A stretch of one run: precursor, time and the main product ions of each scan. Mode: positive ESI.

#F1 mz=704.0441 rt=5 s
86.097 | 4
602.021 | 12
622.029 | 6
644.011 | 100
645.014 | 15

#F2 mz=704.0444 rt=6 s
518.000 | 4
602.018 | 16
622.029 | 4
644.010 | 100
645.016 | 18

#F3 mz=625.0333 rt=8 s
331.953 | 2
351.960 | 1
393.971 | 3
413.977 | 2
415.972 | 2
455.987 | 2
475.994 | 3
477.989 | 5
540.006 | 13
541.010 | 2
558.017 | 4
622.029 | 100
623.031 | 20

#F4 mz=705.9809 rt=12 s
96.921 | 36
112.896 | 20
203.053 | 21
206.893 | 40
208.891 | 22
216.922 | 100
218.921 | 27
226.952 | 37
232.895 | 31
256.819 | 22
264.851 | 24
266.850 | 25
280.093 | 27
460.964 | 20

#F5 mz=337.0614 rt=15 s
132.003 | 53
138.053 | 18
146.019 | 40
175.045 | 29
178.009 | 24
203.076 | 41
204.024 | 80
217.055 | 11
221.051 | 13
233.050 | 23
247.064 | 10
261.045 | 17
279.056 | 83
337.062 | 100

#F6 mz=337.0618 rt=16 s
132.003 | 50
138.052 | 19
146.019 | 40
160.033 | 16
175.044 | 23
178.007 | 18
203.076 | 41
204.024 | 82
221.051 | 20
233.050 | 23
261.047 | 15
279.057 | 75
280.058 | 11
337.062 | 100

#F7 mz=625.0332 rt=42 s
289.944 | 1
331.955 | 1
351.959 | 1
393.970 | 3
413.978 | 1
415.972 | 1
455.988 | 2
475.995 | 3
477.990 | 4
540.006 | 12
541.010 | 2
558.017 | 4
622.029 | 100
623.032 | 19

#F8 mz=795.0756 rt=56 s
174.051 | 11
175.056 | 1
195.014 | 2
602.021 | 2
644.010 | 100
645.013 | 12
713.918 | 2
729.939 | 2

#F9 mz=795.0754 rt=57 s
174.052 | 12
175.056 | 5
644.012 | 100
645.012 | 17
646.007 | 3
705.980 | 2
711.923 | 2

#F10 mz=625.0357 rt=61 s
331.955 | 1
351.957 | 1
393.972 | 3
413.977 | 2
415.975 | 2
455.988 | 2
457.985 | 1
475.994 | 2
477.990 | 4
540.006 | 12
541.008 | 2
558.017 | 4
622.029 | 100
623.032 | 20

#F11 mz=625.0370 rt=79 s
289.945 | 1
331.953 | 2
351.963 | 1
393.971 | 3
413.979 | 2
415.974 | 2
455.987 | 3
475.995 | 3
477.990 | 5
540.006 | 14
541.008 | 2
558.017 | 5
622.028 | 100
623.031 | 18

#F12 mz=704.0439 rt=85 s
421.966 | 5
602.021 | 13
622.035 | 11
644.009 | 100
645.015 | 8

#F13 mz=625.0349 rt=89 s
289.944 | 1
331.955 | 2
351.959 | 1
393.970 | 4
413.977 | 3
415.974 | 2
455.988 | 3
475.995 | 3
477.989 | 6
540.007 | 12
541.008 | 2
558.017 | 5
622.028 | 100
623.032 | 19

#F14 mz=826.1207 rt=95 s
188.071 | 30
189.072 | 4
205.097 | 13
540.015 | 2
622.029 | 100
623.029 | 14
624.034 | 4

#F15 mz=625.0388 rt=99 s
331.954 | 2
393.972 | 3
413.979 | 2
415.973 | 2
455.989 | 3
475.994 | 2
477.990 | 5
540.007 | 14
541.007 | 2
558.017 | 4
622.030 | 100
623.032 | 17

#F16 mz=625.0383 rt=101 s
331.956 | 1
393.970 | 3
413.978 | 2
415.972 | 1
455.989 | 2
475.994 | 2
477.989 | 4
540.007 | 12
541.009 | 1
558.017 | 4
622.029 | 100
623.032 | 19

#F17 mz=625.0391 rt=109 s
289.944 | 1
331.954 | 2
351.959 | 2
393.971 | 4
413.977 | 2
415.972 | 2
455.986 | 3
475.995 | 4
477.988 | 7
540.006 | 16
541.010 | 2
558.018 | 5
622.029 | 100
623.032 | 19

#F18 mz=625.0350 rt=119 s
289.944 | 1
331.954 | 2
351.962 | 2
393.971 | 4
413.977 | 3
415.971 | 2
455.988 | 3
475.994 | 4
477.989 | 7
540.007 | 17
541.008 | 3
558.017 | 5
622.029 | 100
623.032 | 18

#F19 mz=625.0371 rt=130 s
351.960 | 1
393.971 | 2
413.976 | 2
415.975 | 1
455.986 | 2
475.994 | 2
477.988 | 6
540.007 | 12
541.005 | 1
558.017 | 4
622.029 | 100
623.031 | 19

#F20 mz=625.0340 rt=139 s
331.954 | 1
393.971 | 3
413.976 | 2
415.973 | 2
455.987 | 2
475.994 | 3
477.989 | 5
540.007 | 13
541.009 | 2
558.017 | 4
622.029 | 100
623.032 | 19

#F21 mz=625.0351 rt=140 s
331.954 | 2
351.960 | 1
393.971 | 4
413.978 | 3
415.973 | 2
455.988 | 3
457.982 | 1
475.995 | 4
477.990 | 6
540.007 | 16
541.008 | 2
558.017 | 5
622.029 | 100
623.032 | 19

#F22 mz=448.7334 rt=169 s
86.097 | 10
87.054 | 8
133.059 | 13
152.082 | 9
197.101 | 10
208.071 | 8
225.097 | 100
226.100 | 13
296.136 | 69
297.137 | 18
381.221 | 7
409.217 | 18
410.221 | 13
426.244 | 10

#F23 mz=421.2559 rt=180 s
110.071 | 100
111.072 | 7
138.065 | 12
178.134 | 36
179.139 | 7
223.156 | 73
224.158 | 8
251.151 | 73
252.153 | 13
290.162 | 86
291.163 | 17
308.172 | 32
309.175 | 7
393.261 | 9

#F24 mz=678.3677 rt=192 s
173.129 | 100
174.129 | 10
175.120 | 10
201.123 | 35
240.133 | 10
258.144 | 14
327.163 | 9
339.205 | 7
345.176 | 14
432.223 | 7
511.290 | 7
625.328 | 8
642.359 | 34
643.360 | 9

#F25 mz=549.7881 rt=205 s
86.097 | 7
110.071 | 100
138.065 | 7
159.091 | 23
160.095 | 6
165.078 | 9
175.118 | 25
271.178 | 9
279.126 | 8
296.150 | 40
306.120 | 8
316.129 | 7
324.146 | 23
549.785 | 28

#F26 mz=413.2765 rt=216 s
70.066 | 20
86.098 | 11
157.135 | 13
169.099 | 4
183.150 | 9
229.154 | 100
230.158 | 10
250.824 | 3
276.078 | 3

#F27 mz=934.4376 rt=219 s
217.081 | 33
288.121 | 28
316.113 | 31
417.163 | 22
532.188 | 32
585.216 | 24
603.224 | 45
672.246 | 33
690.260 | 47
691.261 | 19
785.331 | 44
786.335 | 21
803.340 | 44
934.437 | 100

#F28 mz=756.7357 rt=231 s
101.069 | 5
128.106 | 5
173.128 | 100
174.130 | 9
186.088 | 4
201.124 | 32
202.126 | 5
240.132 | 10
244.130 | 4
258.144 | 15
327.167 | 10
345.176 | 8
440.250 | 5
511.285 | 5

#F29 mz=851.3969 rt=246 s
86.096 | 17
104.053 | 26
175.120 | 13
187.143 | 45
212.103 | 22
215.139 | 66
344.182 | 100
345.187 | 19
457.265 | 35
471.184 | 49
585.264 | 51
585.763 | 32
586.273 | 16
813.321 | 28

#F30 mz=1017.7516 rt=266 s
120.079 | 10
187.086 | 18
246.123 | 48
274.119 | 100
275.123 | 10
277.118 | 16
383.182 | 10
421.187 | 35
522.239 | 11
550.231 | 22
569.232 | 88
570.229 | 22
765.354 | 61
766.349 | 18

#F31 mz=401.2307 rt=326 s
197.100 | 4
363.161 | 5
381.178 | 5
398.241 | 98
399.110 | 4
399.182 | 8
399.244 | 100

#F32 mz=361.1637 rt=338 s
91.054 | 5
98.006 | 55
117.069 | 7
138.037 | 22
140.053 | 100
141.055 | 7
142.049 | 6
169.079 | 6
171.094 | 17
195.060 | 6
197.074 | 36
250.159 | 21
251.162 | 5
268.148 | 10

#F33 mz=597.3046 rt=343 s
93.070 | 4
95.087 | 4
98.983 | 8
121.102 | 5
155.012 | 13
173.023 | 5
245.226 | 4
261.037 | 6
263.238 | 6
317.064 | 4
335.075 | 7
337.273 | 100
338.277 | 26
385.345 | 5

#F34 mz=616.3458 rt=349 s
140.070 | 13
188.091 | 30
313.275 | 100
314.276 | 29
331.950 | 10
393.973 | 19
415.973 | 13
455.989 | 9
475.995 | 15
477.992 | 28
514.293 | 20
532.306 | 34
540.008 | 72
558.017 | 30

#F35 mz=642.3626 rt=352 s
152.070 | 13
188.094 | 25
206.104 | 8
220.036 | 7
283.019 | 9
286.992 | 5
321.242 | 7
323.202 | 6
339.288 | 100
340.292 | 26
465.234 | 9
540.309 | 16
558.319 | 30
559.327 | 10

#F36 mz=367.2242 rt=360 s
79.054 | 67
117.068 | 57
119.082 | 58
129.070 | 98
131.084 | 79
132.076 | 84
133.101 | 77
146.094 | 98
171.116 | 60
199.146 | 59
233.154 | 80
349.217 | 70
365.210 | 54
367.224 | 100

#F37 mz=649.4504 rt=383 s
286.993 | 7
321.239 | 2
466.243 | 14
467.237 | 2
646.301 | 3
647.300 | 3
649.451 | 100

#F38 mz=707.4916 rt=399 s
707.310 | 1
707.345 | 1
707.492 | 100

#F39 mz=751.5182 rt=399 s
343.218 | 2
751.518 | 100

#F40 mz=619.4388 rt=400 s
289.944 | 6
331.954 | 10
351.960 | 7
393.971 | 21
413.977 | 13
415.973 | 13
455.988 | 18
457.983 | 7
475.995 | 19
477.989 | 34
540.006 | 100
541.009 | 8
558.017 | 28
619.439 | 93

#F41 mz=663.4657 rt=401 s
267.147 | 2
660.444 | 1
663.466 | 100

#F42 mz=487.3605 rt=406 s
177.164 | 2
279.231 | 2
485.112 | 10
485.254 | 2
485.324 | 3
487.360 | 100

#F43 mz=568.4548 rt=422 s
102.091 | 7
123.041 | 8
123.118 | 11
282.279 | 10
311.296 | 30
312.299 | 8
368.352 | 100
369.358 | 22
394.370 | 7
533.314 | 5
565.615 | 5
566.374 | 7
566.621 | 23
568.458 | 28

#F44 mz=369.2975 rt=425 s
368.427 | 28
369.209 | 5
369.248 | 5
369.298 | 100
369.430 | 10

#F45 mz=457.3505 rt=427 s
107.086 | 5
227.201 | 5
455.272 | 6
455.328 | 6
457.350 | 100

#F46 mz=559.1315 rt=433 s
223.063 | 5
224.064 | 5
225.049 | 4
227.040 | 5
281.172 | 4
299.067 | 5
300.063 | 3
301.058 | 7
337.239 | 4
355.070 | 4
356.073 | 5
357.066 | 7
557.392 | 7
559.131 | 100

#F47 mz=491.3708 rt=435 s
191.103 | 3
193.083 | 3
209.115 | 3
211.130 | 3
251.088 | 3
255.122 | 2
269.148 | 3
303.229 | 3
307.104 | 2
321.237 | 8
363.172 | 6
489.283 | 5
489.352 | 21
491.372 | 100

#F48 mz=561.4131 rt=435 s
95.087 | 5
237.111 | 5
247.169 | 8
281.172 | 21
301.214 | 6
337.235 | 11
339.250 | 87
340.253 | 13
558.387 | 6
558.467 | 5
559.131 | 72
559.290 | 15
559.396 | 44
561.412 | 100

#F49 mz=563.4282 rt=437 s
138.907 | 3
247.167 | 12
281.170 | 4
289.181 | 3
310.313 | 6
327.339 | 3
339.251 | 100
340.254 | 22
560.134 | 8
560.428 | 4
561.129 | 13
561.348 | 6
561.409 | 19
563.425 | 34

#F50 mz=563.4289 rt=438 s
135.121 | 5
247.167 | 12
247.244 | 5
265.251 | 17
282.280 | 9
283.265 | 7
299.305 | 7
310.313 | 10
339.251 | 100
340.251 | 13
561.126 | 7
561.352 | 6
561.413 | 32
563.428 | 37

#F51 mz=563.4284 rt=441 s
165.092 | 8
247.163 | 4
282.278 | 10
284.194 | 5
299.306 | 4
310.306 | 14
321.235 | 6
339.250 | 100
340.258 | 16
449.272 | 4
561.136 | 7
561.407 | 15
563.428 | 39

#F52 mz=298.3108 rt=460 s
97.064 | 5
102.092 | 14
184.889 | 5
298.310 | 100

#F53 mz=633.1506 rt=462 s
223.064 | 4
224.064 | 3
225.056 | 3
287.007 | 5
299.064 | 5
300.061 | 2
301.059 | 9
355.067 | 10
356.068 | 4
357.069 | 15
358.068 | 4
359.020 | 2
361.022 | 3
633.148 | 100

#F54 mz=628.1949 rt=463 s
223.063 | 43
225.045 | 14
266.997 | 10
281.052 | 17
285.010 | 33
286.010 | 11
299.062 | 36
300.063 | 13
341.017 | 10
355.069 | 100
356.070 | 35
357.068 | 15
359.028 | 17
371.100 | 20

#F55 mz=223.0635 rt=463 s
96.935 | 20
130.945 | 17
132.963 | 14
155.976 | 20
162.969 | 17
169.038 | 18
187.965 | 15
191.001 | 92
207.031 | 74
209.010 | 100
210.015 | 15

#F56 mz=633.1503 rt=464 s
223.063 | 10
224.063 | 3
225.055 | 5
268.992 | 3
285.007 | 3
287.008 | 5
299.064 | 3
301.061 | 5
355.070 | 8
356.068 | 9
357.069 | 16
358.069 | 4
361.027 | 5
633.150 | 100

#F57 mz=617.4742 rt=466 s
331.954 | 9
337.235 | 27
339.251 | 17
351.960 | 6
393.971 | 19
413.977 | 13
415.972 | 13
455.987 | 18
475.994 | 24
477.988 | 29
540.007 | 89
558.016 | 27
615.462 | 11
617.474 | 100

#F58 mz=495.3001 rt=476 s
494.468 | 3
495.203 | 2
495.301 | 100

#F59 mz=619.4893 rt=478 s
331.954 | 10
339.250 | 7
351.961 | 7
393.972 | 20
413.977 | 12
415.972 | 10
455.988 | 18
475.995 | 17
477.990 | 36
540.007 | 100
541.008 | 9
558.017 | 30
617.474 | 7
619.490 | 10

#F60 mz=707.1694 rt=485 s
223.066 | 5
267.000 | 3
285.010 | 3
299.061 | 4
300.061 | 3
355.069 | 4
356.071 | 6
357.067 | 5
358.068 | 3
361.026 | 3
373.096 | 2
429.089 | 3
431.083 | 3
707.168 | 100

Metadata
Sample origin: Homo sapiens
MS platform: maXis
Sample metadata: extract: ethanol-water (9:1); method: C18 reverse phase, positive ESI, Bruker maXis Impact HD; clinical group: AIDS; material: blood plasma
Dataset: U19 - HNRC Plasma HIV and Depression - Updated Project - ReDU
